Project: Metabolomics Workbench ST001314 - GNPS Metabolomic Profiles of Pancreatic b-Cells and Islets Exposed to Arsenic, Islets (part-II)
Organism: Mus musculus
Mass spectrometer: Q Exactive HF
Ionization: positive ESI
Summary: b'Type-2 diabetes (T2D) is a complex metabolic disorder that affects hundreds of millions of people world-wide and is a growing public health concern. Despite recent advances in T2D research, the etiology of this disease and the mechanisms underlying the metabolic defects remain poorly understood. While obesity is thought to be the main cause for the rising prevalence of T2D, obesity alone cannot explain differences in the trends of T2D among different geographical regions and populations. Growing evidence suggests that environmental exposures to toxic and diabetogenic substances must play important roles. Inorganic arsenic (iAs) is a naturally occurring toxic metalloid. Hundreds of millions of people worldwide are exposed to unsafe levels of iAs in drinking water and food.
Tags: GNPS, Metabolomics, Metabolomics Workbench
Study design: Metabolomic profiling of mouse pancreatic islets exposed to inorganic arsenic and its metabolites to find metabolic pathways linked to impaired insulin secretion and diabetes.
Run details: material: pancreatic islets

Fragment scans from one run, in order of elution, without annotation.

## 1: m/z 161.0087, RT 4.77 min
84.9595  10
92.9496  18
96.9376  43
114.9482  32
115.0144  48
116.9655  27
127.0345  19
129.0306  42
130.9817  16
132.9572  41
132.9801  16
133.0659  12
144.9977  9
146.9730  27
146.9932  84
147.0211  15
159.0134  100
161.0100  46

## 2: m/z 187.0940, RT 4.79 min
80.9450  25
88.0216  6
98.9555  8
106.9435  5
108.9595  7
113.0190  6
116.9660  39
130.9818  18
131.9531  15
140.9402  8
141.0134  15
144.9614  11
144.9978  35
146.9763  7
154.9846  15
159.9845  19
172.9921  100
173.9925  6

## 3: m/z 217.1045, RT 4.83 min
80.9480  2
84.9590  5
154.9937  4
155.0700  2
159.0649  2
160.0677  4
170.9899  4
173.0058  9
185.0074  17
186.9690  3
187.0176  2
189.0004  12
189.0370  2
199.0220  4
202.9647  6
203.0163  61
204.0167  3
217.1036  100

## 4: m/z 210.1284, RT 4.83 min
84.9600  12
104.9639  5
105.9351  6
132.9592  7
145.9664  16
148.1054  7
149.0790  10
149.9617  7
150.0851  46
150.9681  12
151.0394  15
151.0926  20
163.9771  15
177.9647  6
179.0682  8
191.0898  23
192.0963  100
193.1019  45

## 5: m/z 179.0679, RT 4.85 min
72.9373  13
74.9524  10
84.9598  33
86.9543  9
90.9474  29
103.9388  11
104.9634  35
116.9634  8
118.9433  18
119.0182  15
122.9739  14
132.9584  22
136.9537  21
147.0174  11
150.9683  24
159.0144  13
164.9475  8
179.0641  100

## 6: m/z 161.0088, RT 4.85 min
80.9445  12
92.9496  17
96.9377  39
114.9484  31
115.0145  54
116.9656  32
127.0345  22
129.0309  37
130.9806  15
132.9571  42
132.9800  16
133.0252  12
144.9981  11
146.9732  26
146.9936  83
147.0213  12
159.0132  100
161.0106  48

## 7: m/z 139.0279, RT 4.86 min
74.0963  72
84.9595  100
88.9525  49
90.9521  3
96.0782  4
97.0077  2
97.0645  3
102.9701  21
106.9633  8
111.0229  14
112.9653  3
114.0887  12
120.9628  2
120.9809  6
125.0398  5

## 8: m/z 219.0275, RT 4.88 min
84.9597  5
103.0070  3
147.0323  12
156.9913  4
165.0436  4
172.9489  6
172.9837  3
173.0134  3
175.0014  14
186.9970  14
187.0303  4
190.9570  4
190.9964  18
191.0581  30
203.1435  4
205.0110  100
206.9792  3
209.0704  5

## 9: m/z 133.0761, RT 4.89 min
56.9424  12
68.9821  4
72.9371  9
74.9524  6
86.9531  2
86.9925  3
88.0217  2
88.9318  2
88.9678  3
90.9476  12
101.0075  1
102.9472  4
104.9633  17
105.0027  3
118.9425  6
119.0188  5
122.9739  3
133.0759  100

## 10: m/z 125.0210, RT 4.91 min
56.9650  3
69.0341  3
78.9971  4
88.9526  13
93.0128  10
97.0074  17
97.0646  3
111.0232  100
125.0195  3

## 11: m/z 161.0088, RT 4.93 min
80.9456  12
92.9501  17
96.9376  40
114.9481  28
115.0146  55
116.9658  28
127.0345  20
129.0301  44
130.9822  17
132.9590  47
132.9782  14
133.0247  12
144.9990  13
146.9732  28
146.9936  85
147.0211  14
159.0132  100
161.0103  49

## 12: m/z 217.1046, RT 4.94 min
84.9593  6
144.9966  2
154.9952  3
157.0828  8
173.0052  10
175.0266  2
183.9120  3
184.9722  3
185.0064  19
186.9679  3
187.0192  2
189.0009  12
198.9858  2
199.0231  4
202.9646  7
203.0162  54
204.0197  2
217.1040  100

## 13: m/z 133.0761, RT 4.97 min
56.9425  19
68.9821  6
72.9370  12
74.9529  12
86.9527  6
86.9924  7
88.0210  3
88.0758  3
88.9320  3
88.9684  6
90.9476  20
102.9473  6
104.9634  27
105.0030  5
118.9431  10
119.0194  8
122.9738  7
133.0761  100

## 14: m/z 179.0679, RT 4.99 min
72.9373  11
74.9525  7
84.9597  28
86.9549  8
90.9477  27
104.9631  27
118.9432  17
119.0183  16
122.9740  13
132.9553  23
136.9533  18
146.9941  8
147.0200  8
147.9663  7
150.9682  19
159.0138  14
164.9481  7
179.0649  100

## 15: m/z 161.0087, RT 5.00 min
80.9451  13
88.0218  11
92.9497  14
96.9375  46
114.9481  31
115.0144  48
116.9656  28
127.0346  19
129.0302  44
130.9816  17
132.9569  44
132.9798  18
133.0240  12
146.9733  23
146.9939  91
147.0225  15
159.0134  100
161.0099  46

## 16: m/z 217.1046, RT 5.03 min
80.9473  3
84.9592  5
129.0679  2
144.9973  2
154.9946  2
170.9889  4
173.0040  10
174.9332  2
185.0064  18
186.9672  3
187.0173  2
189.0012  13
198.9862  2
199.0218  6
202.9638  7
203.0163  60
204.0185  3
217.1041  100

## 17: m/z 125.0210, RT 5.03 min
78.9964  4
79.0541  5
81.0697  3
88.9527  13
92.9492  3
93.0126  13
97.0077  16
97.0282  4
97.0645  6
106.9632  3
107.0279  2
111.0231  100
125.0198  4

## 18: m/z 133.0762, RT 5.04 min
56.9424  25
68.9822  9
72.9369  17
74.9527  16
86.9525  7
86.9927  8
88.0209  3
88.0753  4
88.9317  3
88.9680  6
90.9477  27
102.9472  9
104.9633  38
105.0034  9
118.9431  11
119.0190  12
122.9735  7
133.0760  100

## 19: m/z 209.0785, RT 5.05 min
84.9597  100
98.9866  8
101.9859  4
102.9699  16
116.9967  5
131.0023  4
144.9908  18
145.9663  6
149.0124  7
151.0389  3
163.0021  39
163.9769  6
177.0083  6
177.9960  3
181.0086  5
191.0909  3
192.0972  8
209.0782  61

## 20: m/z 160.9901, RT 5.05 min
80.9449  11
92.9497  16
96.9378  45
114.9480  31
115.0145  48
116.9659  27
127.0346  22
129.0303  45
130.9823  14
132.9574  45
132.9797  16
133.0251  9
133.0650  11
144.9978  13
146.9730  30
146.9933  75
147.0202  13
159.0133  100

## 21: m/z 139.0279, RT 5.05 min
74.0964  77
84.9596  100
88.9524  47
90.9525  3
93.0706  2
96.0776  3
97.0073  5
97.0647  5
102.9701  17
106.9637  10
111.0227  15
114.0889  16
120.9815  6
121.0412  3
125.0398  6

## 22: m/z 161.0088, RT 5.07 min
84.9599  11
92.9493  14
96.9377  43
98.9582  11
114.9483  26
115.0143  52
116.9658  23
127.0344  23
129.0305  49
130.9814  20
132.9572  43
132.9812  16
144.9983  11
146.9733  26
146.9940  88
147.0216  14
159.0134  100
161.0103  40

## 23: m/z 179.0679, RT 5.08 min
72.9367  15
74.9524  9
84.9595  26
90.9478  28
103.9390  8
104.9634  32
118.9429  20
119.0186  23
122.9737  13
132.9554  28
132.9986  8
136.9535  20
146.9937  10
147.0194  9
147.9657  7
150.9674  20
159.0129  12
179.0643  100

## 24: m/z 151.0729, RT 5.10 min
56.9425  11
68.9823  7
72.9371  18
74.9527  12
84.9598  8
86.9543  20
86.9925  8
88.9685  20
90.9477  26
101.0083  10
102.9476  13
104.9634  100
118.9429  9
118.9792  11
119.0190  48
122.9739  24
136.9898  8
137.0290  9

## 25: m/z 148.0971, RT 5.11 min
84.9596  100
88.0755  3
97.0076  2
102.9700  16
111.0232  5
120.9806  5
121.0267  2
125.0025  4

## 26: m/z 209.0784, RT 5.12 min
84.9596  100
98.9863  6
102.9700  15
116.9968  5
120.9811  4
131.0023  3
144.9939  19
145.9662  6
149.0122  8
149.9619  3
163.0021  39
163.0328  4
163.9767  5
177.0084  6
181.0070  4
191.0911  3
192.0972  7
209.0782  61

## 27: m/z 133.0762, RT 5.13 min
56.9423  27
68.9821  12
72.9370  21
74.9527  19
86.9526  10
86.9924  9
88.0745  5
88.9316  5
88.9683  13
90.9474  31
101.0074  5
102.9476  13
104.9633  43
105.0028  9
118.9427  17
119.0184  15
122.9736  8
133.0760  100

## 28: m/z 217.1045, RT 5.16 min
80.9478  3
84.9598  5
129.0695  3
144.0809  33
154.9955  4
170.9908  4
173.0048  9
173.0778  3
183.9117  3
184.9723  3
185.0061  22
186.9681  3
189.0005  15
199.0214  7
202.9644  8
203.0162  66
203.0600  4
217.1041  100

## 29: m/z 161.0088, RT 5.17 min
80.9453  14
92.9497  14
96.9377  48
113.0184  13
114.9484  30
115.0146  62
116.9653  27
127.0347  30
129.0306  48
130.9816  16
132.9591  45
132.9785  22
144.9982  13
146.9732  25
146.9939  91
147.0212  15
159.0136  100
161.0104  51

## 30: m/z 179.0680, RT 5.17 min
72.9370  41
74.9520  25
84.9594  89
86.9543  24
90.9476  86
103.9390  24
104.9631  100
118.9430  63
119.0185  66
122.9729  34
132.9555  82
136.9532  63
146.9936  29
147.0184  31
147.9654  23
150.9678  71
159.0123  38
164.9478  24

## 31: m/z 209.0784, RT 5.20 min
84.9596  100
98.9864  8
101.9866  3
102.9702  14
116.9971  5
120.9808  4
131.0015  3
135.0079  3
144.9938  18
145.9666  4
149.0123  7
151.0400  2
163.0018  42
163.9766  6
177.0086  7
181.0085  5
192.0989  5
209.0781  55

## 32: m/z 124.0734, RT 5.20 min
78.9960  4
79.0667  3
80.0490  3
87.9555  3
88.9524  12
93.0123  11
96.0443  5
97.0070  16
111.0232  100
112.0397  4

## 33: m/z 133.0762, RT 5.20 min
56.9425  32
68.9822  11
72.9369  25
74.9526  18
86.9523  5
86.9925  12
88.0757  5
88.9317  5
88.9683  10
90.9474  40
102.9474  11
104.9633  50
105.0033  10
116.0711  4
118.9425  17
119.0197  15
122.9748  13
133.0761  100

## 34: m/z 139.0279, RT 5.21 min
72.8920  3
74.0964  82
84.9596  100
88.9525  54
90.9522  5
96.0785  6
97.0650  4
102.9701  20
106.9632  11
111.0233  16
112.9652  4
114.0897  14
120.9801  6
124.9737  3
125.0390  8

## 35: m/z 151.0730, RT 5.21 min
56.9424  9
72.9371  18
74.9527  11
84.9596  10
86.9542  20
86.9925  8
88.9683  19
90.9476  29
101.0082  9
102.9476  13
104.9633  100
105.0031  8
118.9430  9
118.9790  11
119.0188  49
122.9739  30
136.9898  11
137.0289  9

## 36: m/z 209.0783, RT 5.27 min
84.9596  100
98.9866  9
102.9699  16
116.9969  4
120.9810  3
131.0020  4
144.9945  16
145.9665  4
149.0128  6
149.9613  2
151.0387  3
162.9573  3
163.0023  39
163.9768  4
177.0095  5
181.0090  5
192.0992  3
209.0782  74

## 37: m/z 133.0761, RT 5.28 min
56.9424  41
68.9822  11
72.9369  31
74.9528  22
86.9526  9
86.9919  16
88.0215  7
88.0756  6
88.9317  5
88.9684  13
90.9478  42
102.9471  16
104.9632  59
105.0038  16
118.9422  24
119.0190  23
122.9731  12
133.0762  100

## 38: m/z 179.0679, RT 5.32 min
72.9373  13
74.9527  10
84.9596  31
86.9549  8
90.9478  26
103.9391  11
104.9633  32
118.9431  15
119.0175  22
122.9741  11
132.9555  27
132.9987  8
136.9526  22
147.0172  10
150.9679  21
159.0129  10
164.9486  9
179.0645  100

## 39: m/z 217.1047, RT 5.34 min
84.9593  5
154.9939  4
160.9160  2
170.9899  3
173.0055  9
173.0811  2
184.9733  2
185.0070  21
186.9692  4
187.0192  3
188.9221  2
189.0000  17
199.0214  6
202.9653  6
203.0163  68
203.0598  3
204.0170  3
217.1043  100

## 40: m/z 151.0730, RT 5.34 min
56.9424  10
68.9822  8
72.9371  20
74.9526  12
84.9594  10
86.9542  22
86.9926  8
88.9682  22
90.9476  27
101.0080  11
102.9475  11
104.9632  100
118.9426  9
118.9789  12
119.0188  53
122.9738  26
136.9898  10
137.0283  9

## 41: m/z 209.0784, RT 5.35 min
84.9597  100
98.9864  9
101.9860  4
102.9700  15
116.9967  5
120.9807  4
131.0015  3
144.9905  17
145.9663  5
149.0118  7
151.0399  2
163.0027  43
163.9776  5
177.0080  7
181.0089  6
191.0327  2
192.0968  3
209.0779  59

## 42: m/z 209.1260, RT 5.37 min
84.9596  54
89.0593  2
98.9865  4
102.9703  8
116.9981  2
120.9806  2
131.0017  2
144.9907  8
145.9655  3
149.0124  3
149.9616  2
163.0024  21
163.9746  4
177.0085  3
177.9947  1
181.0087  2
192.0993  3
209.1261  100

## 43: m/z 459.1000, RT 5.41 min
151.9878  4
152.0162  100
153.0197  3
177.0304  2
179.0478  6
210.0030  4
220.7873  3
227.0300  5
231.0419  19
237.9982  8
308.0881  3
330.0578  18
384.0665  3
416.2799  3
416.3996  3

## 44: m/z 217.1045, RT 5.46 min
84.9591  5
102.9707  2
129.0692  2
154.9949  4
160.9167  2
170.9151  2
170.9900  4
173.0068  10
175.0286  3
185.0060  26
186.9674  4
187.0193  3
189.0005  16
199.0211  6
202.9635  10
203.0164  75
204.0155  3
217.1043  100

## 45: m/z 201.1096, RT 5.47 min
84.9598  6
93.9357  6
106.9433  26
108.9589  36
114.0550  6
116.9660  9
130.9822  11
132.9032  10
136.9546  8
144.0136  29
144.9970  38
154.9647  42
159.0128  100
172.9501  10
172.9771  6
186.9678  14
187.0189  83
190.9615  7

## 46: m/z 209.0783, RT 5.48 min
84.9595  100
98.9864  9
101.9866  3
102.9701  15
116.9979  6
120.9807  4
131.0018  3
135.0069  2
144.9911  16
145.9669  4
149.0124  4
163.0024  45
163.9772  6
177.0070  6
181.0072  4
191.0275  2
192.0991  3
209.0783  34

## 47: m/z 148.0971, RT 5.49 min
84.9597  100
88.0756  3
102.9702  17
111.0231  5
120.9807  5
121.0260  2
125.0027  3

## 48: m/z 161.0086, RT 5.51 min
88.0217  12
92.9494  12
96.9375  41
114.9484  33
115.0145  71
116.9658  24
127.0348  26
129.0303  65
130.9814  18
132.9574  49
132.9806  15
133.0247  16
144.9983  12
146.9731  30
146.9934  82
147.0202  15
159.0133  100
161.0101  41

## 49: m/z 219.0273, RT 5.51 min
84.9599  5
147.0323  3
156.9913  5
172.9497  6
172.9843  3
173.0128  4
175.0006  18
176.9796  3
186.9987  16
189.0144  2
190.9582  2
190.9935  17
191.0555  9
200.9253  2
203.1437  4
205.0110  100
206.9801  2
219.0287  10

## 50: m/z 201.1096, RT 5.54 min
93.9356  2
106.9434  11
108.9593  16
114.0542  3
116.9657  3
124.9550  3
130.9814  4
132.9021  4
136.9533  3
144.0136  11
144.9972  16
154.9652  17
159.0129  45
172.9502  4
172.9763  3
186.9648  5
187.0191  40
201.1102  100

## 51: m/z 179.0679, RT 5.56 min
72.9370  41
74.9522  27
84.9594  100
86.9548  34
90.9475  71
104.9629  83
118.9424  52
119.0189  64
122.9730  34
132.9557  66
132.9984  25
136.9532  52
146.9942  22
147.0168  32
150.9679  66
151.0083  21
159.0122  39
165.0050  27

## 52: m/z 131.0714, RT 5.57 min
56.9424  73
68.9821  34
72.9372  37
74.9527  42
86.9525  17
86.9929  32
88.0212  11
88.0756  15
88.9320  9
88.9677  16
90.9478  82
101.0084  10
102.9477  25
104.9635  100
105.0030  23
118.9435  36
119.0188  31
122.9739  17

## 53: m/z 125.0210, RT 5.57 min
78.9967  5
79.0529  2
81.0702  2
88.9522  7
92.9491  2
93.0127  11
97.0072  16
97.0646  5
108.0442  2
111.0232  100

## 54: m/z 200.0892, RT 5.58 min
106.9433  29
108.9589  46
116.9661  9
132.9026  13
136.9547  9
144.0148  22
144.9974  36
153.9682  14
154.0883  9
154.9651  45
158.0168  17
159.0130  100
172.9767  9
185.9686  12
186.0215  16
186.9651  13
187.0193  78
200.0893  53

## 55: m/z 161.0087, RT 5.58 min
80.9452  11
96.9375  43
113.0191  11
114.9479  31
115.0145  71
116.9660  25
127.0343  29
129.0303  63
130.9820  16
132.9590  49
132.9780  13
133.0255  15
144.9980  14
146.9731  25
146.9935  79
147.0212  14
159.0132  100
161.0100  36

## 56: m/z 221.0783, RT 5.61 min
58.0650  3
72.0981  2
84.9597  16
90.9765  59
106.0856  7
135.8796  3
174.9933  4
175.1474  4
176.9031  3
188.9682  6
189.0046  5
192.9962  6
206.9766  7
207.0131  8
221.0766  100

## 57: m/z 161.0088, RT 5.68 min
80.9451  12
92.9494  12
96.9375  43
113.0196  13
114.9483  30
115.0146  83
116.9657  27
127.0342  30
129.0304  66
130.9816  15
132.9587  46
132.9780  14
133.0249  16
146.9730  31
146.9932  77
147.0206  16
159.0134  100
161.0104  42

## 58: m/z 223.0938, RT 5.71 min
84.9595  21
90.9473  5
102.9709  4
145.9659  8
149.0227  5
149.9609  5
162.9966  9
163.0289  5
163.9766  8
174.9533  4
177.9654  13
177.9985  3
190.9929  5
192.9635  8
195.9759  4
205.0112  4
208.9541  6
223.0936  100

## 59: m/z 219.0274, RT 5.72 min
84.9597  6
156.9916  4
172.9499  5
172.9844  3
175.0011  17
176.9790  2
186.9987  15
187.0241  2
189.0170  3
190.9595  2
190.9948  18
191.0565  6
203.1443  2
205.0114  100
205.0556  3
206.9797  2

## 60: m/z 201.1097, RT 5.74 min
93.9357  7
106.9437  29
108.9593  37
114.0549  10
124.9551  7
130.9821  8
132.9029  8
136.9544  8
144.0134  24
144.9970  31
154.9647  49
159.0128  97
169.0109  8
172.9507  7
172.9766  7
186.9650  10
187.0190  80
201.1131  100

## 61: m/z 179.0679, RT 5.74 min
72.9368  12
84.9595  34
86.9546  10
90.9475  29
104.9633  27
116.9631  11
118.9426  19
119.0181  23
122.9734  10
132.9557  25
132.9982  8
136.9532  17
146.9715  7
147.0175  12
147.9647  10
150.9686  23
159.0132  12
179.0641  100

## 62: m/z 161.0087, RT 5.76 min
80.9452  11
92.9493  12
96.9375  48
114.9483  30
115.0146  81
116.9658  27
127.0345  36
129.0307  68
130.9814  13
132.9592  47
132.9782  15
133.0248  18
144.9985  12
146.9733  30
146.9938  83
147.0200  14
159.0132  100
161.0113  33

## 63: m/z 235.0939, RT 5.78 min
84.9591  3
100.9912  2
145.0169  2
163.0271  7
172.9575  1
179.1055  3
189.0072  2
189.0431  6
190.9670  5
191.9672  3
202.9711  2
203.0214  3
204.9848  2
207.0554  14
220.9041  2
220.9797  7
221.9785  4
235.0938  100

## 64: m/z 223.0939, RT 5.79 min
84.9595  22
102.9704  3
144.9903  3
145.9674  8
149.0233  38
149.9611  5
162.9982  9
163.0286  5
163.9776  7
167.9722  3
177.9669  10
190.9945  3
191.0274  3
192.9648  7
195.9764  3
208.9565  6
219.9940  3
223.0945  100

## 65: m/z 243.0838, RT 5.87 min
84.9587  7
102.0912  11
123.1152  6
129.0514  3
143.0931  3
145.0481  4
181.9162  3
184.9098  4
185.9089  3
193.1362  4
196.9191  7
200.9180  3
202.1091  8
202.9217  4
210.9431  6
214.9318  8
228.9463  5
243.0809  100

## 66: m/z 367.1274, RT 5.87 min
67.9034  3
99.1046  3
163.0280  8
164.9942  3
189.0439  8
207.0541  11
233.0685  19
251.0802  7
277.0944  18
321.1219  100
322.1281  4

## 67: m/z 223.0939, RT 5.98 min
84.9598  27
90.9474  7
127.9561  4
145.9666  9
149.0240  7
149.9610  5
162.9657  5
162.9971  12
163.0275  7
163.9768  9
177.9650  16
190.9931  6
191.0288  4
191.0690  4
192.9650  6
195.9749  4
208.9578  7
223.0937  100

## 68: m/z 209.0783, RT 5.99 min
84.9596  100
98.9866  8
102.9701  15
116.9970  4
120.9807  3
131.0009  3
144.9904  15
145.9665  4
149.0120  5
163.0009  38
163.9774  4
177.0102  5
177.9945  2
181.0087  4
209.0783  62

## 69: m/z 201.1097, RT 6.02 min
106.9434  6
108.9592  8
114.0542  2
124.9546  2
130.9811  2
132.9018  2
136.9538  2
144.0136  6
144.9971  7
145.0494  6
154.9647  11
159.0130  21
172.9506  2
184.1339  4
186.9635  2
187.0191  18
188.0194  2
201.1091  100

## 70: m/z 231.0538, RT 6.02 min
84.9595  5
168.9748  3
173.0492  2
181.0162  10
183.9113  4
184.9692  4
185.0058  2
187.0206  3
198.9859  11
199.0279  42
201.9254  2
203.0158  6
213.0426  2
217.0377  100
217.9545  4
218.0401  2

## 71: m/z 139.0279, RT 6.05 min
53.0106  3
74.0964  100
74.9306  4
84.9597  89
88.9525  60
90.9522  4
96.0776  7
97.0638  4
102.9703  22
106.9626  13
111.0234  22
114.0893  20
120.9804  6
121.0400  4
121.0627  3
125.0392  12

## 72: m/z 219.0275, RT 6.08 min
84.9597  4
154.9406  2
156.9915  4
172.9493  3
172.9860  4
175.0010  18
186.9993  15
189.0158  3
190.9577  2
190.9946  17
191.0555  5
203.1418  4
204.9660  2
205.0114  100
205.0562  2
206.0097  2

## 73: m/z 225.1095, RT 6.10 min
84.9597  12
132.9023  5
132.9592  3
164.9759  3
178.9664  4
193.0834  17
193.1194  2
207.1019  4
210.9518  12
221.9401  3
225.1116  100

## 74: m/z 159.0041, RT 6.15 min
80.9449  11
96.9375  48
98.9580  10
113.0182  14
114.9484  36
115.0144  100
116.9657  30
127.0346  42
129.0302  90
130.9816  18
132.9589  51
132.9778  12
133.0252  18
133.0655  12
144.9980  13
146.9731  27
146.9934  94
147.0195  16
